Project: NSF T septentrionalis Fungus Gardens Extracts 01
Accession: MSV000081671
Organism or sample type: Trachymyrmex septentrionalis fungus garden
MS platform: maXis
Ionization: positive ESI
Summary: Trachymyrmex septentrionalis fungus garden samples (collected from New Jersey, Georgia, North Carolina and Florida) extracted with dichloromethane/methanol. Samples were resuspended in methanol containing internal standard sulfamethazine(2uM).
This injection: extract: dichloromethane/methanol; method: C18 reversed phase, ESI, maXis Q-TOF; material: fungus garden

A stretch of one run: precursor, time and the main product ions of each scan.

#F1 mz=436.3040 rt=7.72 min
TOP: m/z 317.1746, 335.1878
MID: m/z 176.1536, 185.0899, 187.1466, 199.1475, 200.1540, 201.1625, 213.1650, 215.1850, 217.1685, 218.1521, 219.0628, 241.1955, 253.1941, 257.2325, 257.2966, 258.2284, 269.2200, 272.1701, 292.1910, 297.2514, 303.2286, 307.2635, 311.2458, 317.2137, 318.1790, 319.2186, 341.2016, 355.1985, 378.2834, 403.3495, 416.1939, 419.3094, 420.1547, 436.2980

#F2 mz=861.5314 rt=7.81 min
TOP: m/z 861.5352
MID: m/z 181.0810, 195.1169, 201.1334, 207.1161, 213.1633, 243.1767, 245.0800, 247.2106, 281.1693, 294.1838, 294.2322, 317.0948, 329.1911, 335.2510, 343.1499, 349.1198, 372.1677, 373.3128, 475.2093, 507.3102, 513.3915, 520.2910, 590.2289, 602.9897, 622.2540, 680.2056, 771.4667, 803.4780, 821.0641, 827.4880, 840.6507, 842.4724, 858.5439, 859.4166, 859.5144

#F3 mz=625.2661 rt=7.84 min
TOP: m/z 564.2382, 565.2437, 623.2751, 625.2722
HIGH: m/z 496.2126, 522.2626, 547.2310, 550.2507, 563.2541, 566.2377, 593.2375, 622.0416, 622.4107, 623.3349, 623.4186, 623.4600
MID: m/z 205.1159, 235.0834, 251.0396, 275.1581, 305.2838, 306.1389, 331.1393, 388.2015, 420.2050, 464.2299, 493.2141, 536.2465, 548.2349, 549.2386, 574.2241, 581.2411, 597.2608, 607.2519, 609.2434, 623.0402

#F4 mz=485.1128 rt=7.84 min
TOP: m/z 485.1171
HIGH: m/z 237.1086, 301.0716, 388.2945, 419.2587, 456.3349, 467.3121, 467.3744, 469.3324
MID: m/z 185.0978, 197.1261, 199.1789, 202.1603, 213.1637, 226.0422, 228.1467, 259.1280, 288.0053, 297.0851, 299.2682, 311.1970, 311.2722, 313.1917, 332.1945, 339.2905, 341.2913, 394.2456, 397.2870, 406.0638, 419.2152, 425.3443, 428.8010, 442.1530, 450.2975, 483.3467, 483.3790

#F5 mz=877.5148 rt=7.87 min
TOP: m/z 877.5145
MID: m/z 263.1461, 285.1773, 291.2337, 297.2436, 411.3672, 420.7553, 426.2371, 433.3153, 439.2984, 448.2303, 469.1022, 469.3217, 566.3195, 611.3552, 621.2730, 763.3677
LOW: m/z 254.2163, 293.0984, 380.3158, 401.2737, 419.1111, 421.2738, 449.2404, 471.1887, 486.3264, 551.2198, 555.7909, 563.2813, 607.4462, 619.4474, 633.2716, 647.3724, 669.4869, 874.5364, 875.4708

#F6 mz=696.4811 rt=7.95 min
TOP: m/z 184.0737
MID: m/z 185.0881, 257.1550, 279.2290, 331.0950, 664.4551, 693.4538, 694.4646
LOW: m/z 174.1377, 293.1695, 314.2871, 315.0992, 337.1300, 338.6978, 347.3439, 349.1070, 349.2366, 357.2000, 381.1838, 400.2487, 407.2152, 413.3346, 440.3239, 448.1777, 456.0327, 547.2617, 564.3669, 571.4886, 573.2028, 579.1728, 592.2438, 665.2810, 665.4574, 665.5120, 693.3848, 693.5161

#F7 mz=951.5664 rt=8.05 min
TOP: m/z 275.2025, 335.2590
HIGH: m/z 261.2219, 336.2615, 489.3624, 493.2722, 529.3917, 569.4213, 570.4195, 609.4528, 611.4644, 627.4695
MID: m/z 217.1564, 229.1423, 257.1868, 270.1751, 276.2002, 299.1987, 309.2043, 314.2720, 317.2500, 349.2455, 413.2060, 465.3273, 491.3257, 535.4154, 571.4189, 585.4150, 610.4512, 612.4806, 713.4659, 753.4910, 789.5633, 947.6132, 949.5730, 951.5643

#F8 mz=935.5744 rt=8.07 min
TOP: m/z 259.2032, 335.2575, 611.4706
HIGH: m/z 205.1584, 241.1948, 255.1770, 333.2461, 609.4559, 933.5898
MID: m/z 183.1145, 243.1703, 257.1871, 261.2151, 281.1745, 298.2326, 299.2429, 313.2166, 331.2248, 334.2596, 336.2613, 337.2621, 383.3354, 405.1445, 449.2996, 465.3314, 493.2906, 519.4150, 592.4563, 612.4681, 623.2424, 677.4592, 698.5006, 717.5038, 719.4847, 755.4876, 932.6191

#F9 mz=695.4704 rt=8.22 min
TOP: m/z 695.4715
MID: m/z 665.4583, 693.4647
LOW: m/z 183.0655, 184.0771, 185.1323, 199.1485, 213.0711, 219.1748, 234.1929, 236.1882, 243.1282, 243.2094, 258.1935, 262.2200, 268.2117, 306.1068, 312.2091, 358.2658, 377.0445, 379.0578, 417.3126, 461.3312, 489.9003, 503.2378, 528.4713, 531.2946, 547.3588, 591.3026, 618.3109, 633.3483, 634.3675, 664.4355, 666.4523, 677.3127, 692.4418

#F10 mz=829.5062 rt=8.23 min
TOP: m/z 829.5042
MID: m/z 519.2874, 825.9658
LOW: m/z 177.1263, 184.0732, 253.2133, 269.1642, 277.2259, 285.1452, 297.2383, 298.2393, 333.2019, 335.2526, 371.1471, 375.2421, 404.1712, 411.2840, 417.3007, 439.3539, 467.3669, 491.2165, 503.3283, 520.2930, 551.2782, 552.2844, 575.3606, 603.7358, 606.5175, 692.4083, 731.0807, 773.4868, 792.4121, 826.9756, 827.4795, 827.5529, 827.9570

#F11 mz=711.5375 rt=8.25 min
TOP: m/z 711.5374
HIGH: m/z 708.5381, 709.5420
MID: m/z 691.5366, 709.4631
LOW: m/z 173.1384, 187.1442, 192.0256, 192.0908, 202.1263, 239.2316, 241.1359, 243.1379, 295.1661, 333.1375, 341.3132, 369.1791, 378.1808, 406.3170, 532.3820, 534.3559, 539.3649, 599.4290, 601.4593, 616.4459, 632.4260, 632.4729, 632.5497, 642.3522, 654.4958, 673.5164, 681.2626, 690.5289, 693.5087, 707.4569, 709.4190

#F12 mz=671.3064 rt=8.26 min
TOP: m/z 592.1554, 593.1549, 653.2960, 671.3008
HIGH: m/z 593.2620, 594.1487, 594.2790, 595.1470, 654.2938, 668.4677, 669.4377
MID: m/z 313.1400, 375.2297, 479.3380, 520.1376, 522.1294, 536.1223, 537.2122, 547.1157, 548.1376, 559.2045, 560.2010, 561.2083, 564.1705, 574.1457, 575.1516, 575.2357, 576.1500, 583.2847, 597.2718, 608.2501, 611.1742, 620.1474, 652.1911, 654.1738, 669.4998

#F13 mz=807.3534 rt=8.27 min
TOP: m/z 247.0915, 359.1439
HIGH: m/z 184.0759, 471.1987, 472.2029, 695.3029, 807.3647
MID: m/z 221.0780, 257.1986, 261.2191, 279.2313, 287.1252, 301.2137, 325.1416, 334.1911, 335.2574, 339.1726, 355.1844, 377.2508, 394.1009, 422.1505, 427.3319, 460.2083, 471.2939, 483.3943, 492.3112, 576.4581, 583.2421, 608.3394, 696.3083, 719.4830, 752.4626, 761.5427, 804.5836, 805.5147, 805.5775

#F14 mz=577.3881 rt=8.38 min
TOP: m/z 203.1779, 205.1577
HIGH: m/z 189.1665, 191.1767, 201.1627, 221.1884, 247.1709, 261.1785, 409.3472
MID: m/z 177.1621, 178.1485, 187.1484, 198.0915, 204.1789, 213.1699, 215.1745, 217.2010, 235.1752, 236.1229, 243.1874, 243.2093, 245.1346, 246.1810, 254.0581, 255.2108, 279.2146, 285.2553, 288.1987, 297.2475, 301.1945, 306.2075, 313.2585, 391.3316, 410.3566, 411.3480, 413.3750

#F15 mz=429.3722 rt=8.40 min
TOP: m/z 253.1977, 299.2361, 393.3495, 411.3646, 412.3653, 429.3753
HIGH: m/z 175.1113, 185.1319, 189.1628, 190.1312, 191.1057, 199.1471, 205.1208, 211.1471, 213.1591, 217.1958, 233.2254, 239.1782, 241.2191, 252.1830, 281.2260, 285.2207, 286.2594, 295.2418, 296.2414, 309.2555, 313.2562, 325.2876, 327.2682, 341.2737, 345.2889, 394.3536
MID: m/z 169.1025, 197.1738, 232.1801, 239.1497

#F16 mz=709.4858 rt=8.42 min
TOP: m/z 709.4859
MID: m/z 679.4841
LOW: m/z 197.1333, 210.1197, 215.1443, 255.1294, 260.1757, 261.1833, 280.2466, 285.1237, 295.0756, 314.1666, 329.2066, 335.2492, 341.1809, 351.2851, 352.0765, 379.3153, 417.3678, 449.2245, 522.4753, 538.2586, 551.3105, 558.6506, 579.9815, 597.3024, 621.4690, 649.3789, 677.4642, 678.4698, 690.4156, 706.3264, 706.4367, 707.4320, 707.4693, 707.5195

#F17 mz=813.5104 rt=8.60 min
TOP: m/z 813.5109
MID: m/z 519.2955
LOW: m/z 183.1470, 184.0736, 185.1309, 189.0921, 241.1935, 293.2084, 316.1444, 327.2259, 336.2614, 353.2627, 367.3002, 387.0816, 411.2415, 439.3018, 459.3366, 520.3096, 521.3106, 534.2632, 535.2919, 536.2863, 547.3730, 573.4407, 575.4855, 583.7108, 649.4505, 651.4573, 736.5125, 754.4664, 794.4492, 809.5890, 810.4452, 810.9839, 811.4827, 811.5242

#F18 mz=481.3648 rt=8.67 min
TOP: m/z 481.3652
LOW: m/z 177.1526, 183.1160, 190.0997, 191.1794, 205.1222, 215.0211, 224.1256, 225.0650, 248.9133, 253.1159, 295.1936, 308.2139, 320.1522, 337.2960, 341.2946, 357.2297, 357.3163, 364.0515, 371.2491, 371.2871, 371.7972, 372.3040, 381.3228, 387.3549, 413.3115, 421.2973, 443.7701, 445.3946, 449.0932, 450.2639, 463.3169, 478.3654, 479.3463, 479.3926, 479.4526

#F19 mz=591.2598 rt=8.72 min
TOP: m/z 591.2591
MID: m/z 531.2364
LOW: m/z 460.2668, 473.2386, 475.2572, 487.2517, 490.2278, 503.2123, 517.2192, 532.2432, 533.2524, 534.2526, 562.2274, 563.2612, 564.2639, 576.2362, 589.4050, 589.4485

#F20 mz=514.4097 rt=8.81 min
TOP: m/z 496.3917, 514.4130
HIGH: m/z 214.0779, 240.2352, 403.3896, 414.3770, 478.3792
MID: m/z 176.0912, 194.0505, 216.0190, 216.1828, 242.1685, 255.2561, 256.2558, 290.2159, 300.2961, 311.0847, 334.3222, 337.3632, 338.3546, 361.2999, 370.1257, 375.1278, 399.3701, 413.3581, 440.1514, 442.3970, 448.3986, 464.5000, 476.4655, 479.3627, 493.3656, 495.4280, 497.2724, 498.4266, 512.3825

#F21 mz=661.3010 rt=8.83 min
TOP: m/z 515.2442, 575.2646
HIGH: m/z 459.2202, 473.2317, 487.2477, 547.2675, 576.2675
MID: m/z 299.1825, 389.2467, 474.2336, 475.2437, 516.2422, 520.2497, 543.2563, 548.2719, 577.2641, 601.2751, 602.2938, 605.2665, 658.4902, 659.4477
LOW: m/z 193.0959, 243.2087, 273.1550, 361.2004, 365.2330, 467.3231, 473.3583, 487.3156, 489.2620, 505.3339, 517.2503, 531.2470, 600.4250, 622.4170, 631.4581

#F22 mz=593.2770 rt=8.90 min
TOP: m/z 593.2739
MID: m/z 533.2539, 534.2557, 590.3986, 591.4487
LOW: m/z 177.0563, 178.0582, 185.0871, 187.1462, 191.1755, 212.1078, 223.0525, 247.2161, 250.1491, 267.2183, 282.0663, 285.1415, 296.1230, 299.2500, 313.2735, 315.1580, 317.2418, 367.0959, 373.0964, 381.2803, 383.3625, 445.3109, 459.2316, 472.2220, 478.2416, 489.3476, 551.1953, 564.2406, 572.3588, 573.3973, 591.2662

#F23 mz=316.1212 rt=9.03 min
TOP: m/z 260.0585, 262.0550, 316.1247
MID: m/z 183.1052, 197.0825, 214.0478, 217.0341, 261.0603, 272.1082, 273.0923, 314.3248
LOW: m/z 179.0520, 182.0833, 196.0748, 198.0827, 215.0483, 219.0231, 220.0369, 227.8758, 232.0398, 248.0837, 251.1323, 254.0863, 254.1562, 257.0682, 260.1196, 282.2831, 285.0707, 300.0849, 301.0964

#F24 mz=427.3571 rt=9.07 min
TOP: m/z 427.3601
MID: m/z 173.1285, 175.1571, 177.1302, 179.1465, 185.1296, 187.1418, 189.1629, 191.1122, 191.1564, 199.1098, 201.1308, 205.1894, 208.1407, 215.1761, 216.2019, 227.1426, 228.1523, 229.1542, 245.1552, 245.2246, 247.1690, 247.2084, 253.1983, 257.2293, 271.2034, 271.2418, 311.9562, 316.3051, 339.2655, 345.3148, 364.3059, 373.3116, 407.3655, 409.3465, 410.3512

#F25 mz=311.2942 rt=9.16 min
TOP: m/z 185.1324, 214.0498, 217.1629, 226.1673, 242.2544, 267.0628, 286.1775, 306.1497
HIGH: m/z 186.1935, 204.0269, 255.0679, 265.2269, 270.2758, 285.1808, 301.0900

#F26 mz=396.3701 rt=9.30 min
TOP: m/z 213.1640, 396.3665
HIGH: m/z 173.1331, 185.1323, 187.1515, 199.1479, 227.1795, 241.1936, 255.2108
MID: m/z 175.1497, 189.1639, 198.1344, 200.1513, 201.1635, 202.1688, 204.2004, 214.1661, 215.1822, 229.1959, 235.2440, 239.1808, 240.1808, 242.1971, 243.2039, 247.2415, 249.2562, 256.0462, 256.2155, 261.2631, 275.2701, 283.2362, 287.2769, 326.2907, 329.3226, 339.3024, 394.2931

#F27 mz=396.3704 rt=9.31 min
TOP: m/z 199.1478, 213.1643, 227.1794, 396.3719
HIGH: m/z 201.1647, 214.1700, 241.1960, 247.2417, 255.2094, 329.3220, 381.3165
MID: m/z 177.1637, 178.1653, 185.1324, 187.1563, 193.1925, 197.1322, 198.1564, 200.1521, 215.1806, 235.2411, 242.1988, 253.1926, 256.2177, 275.0695, 275.2737, 287.2756, 289.2851, 297.2596, 302.2921, 313.2931, 315.3088, 327.2993, 339.3007, 353.3329, 367.3317

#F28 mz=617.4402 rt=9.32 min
TOP: m/z 177.0562
MID: m/z 178.0562, 195.0634, 200.0901, 221.1918, 273.1791, 292.2165, 307.1873, 408.3153, 490.2432, 582.4480, 615.4499
LOW: m/z 173.1237, 177.1181, 181.1236, 190.0897, 205.1511, 208.0992, 232.0971, 261.2155, 311.1949, 311.2492, 323.2783, 329.1802, 339.2993, 343.2710, 350.3521, 379.3194, 390.3177, 406.3219, 420.3364, 503.3775, 535.2752, 559.4125, 579.3981, 615.3818

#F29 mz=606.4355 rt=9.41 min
TOP: m/z 258.1490, 276.1611, 322.1634, 336.1804, 606.4321
HIGH: m/z 217.1207, 235.1317, 277.1658, 364.1740, 434.2874, 435.2966, 547.2673, 603.4257, 604.4309
MID: m/z 177.0878, 190.1227, 193.1182, 216.1439, 218.1278, 219.1423, 234.1512, 245.1200, 248.1251, 278.1606, 294.1659, 304.1663, 323.1704, 341.1754, 382.1886, 442.3732, 494.3176, 495.2657, 564.7764, 569.2316, 578.2570, 603.4830

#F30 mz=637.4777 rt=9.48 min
TOP: m/z 177.0560, 223.1429, 251.1378, 269.1493, 353.2043, 363.2636, 381.2774
HIGH: m/z 311.1615, 335.2036, 423.2844, 441.2928, 465.3341, 525.3537, 553.4270, 554.4238, 635.3699, 635.4467, 637.4683
MID: m/z 186.1347, 206.1379, 207.0994, 233.1391, 255.1678, 270.1690, 275.2680, 282.1845, 354.2111, 359.2654, 364.2675, 382.2717, 395.2898, 424.2911, 577.4641, 579.4424, 605.4373, 635.4980
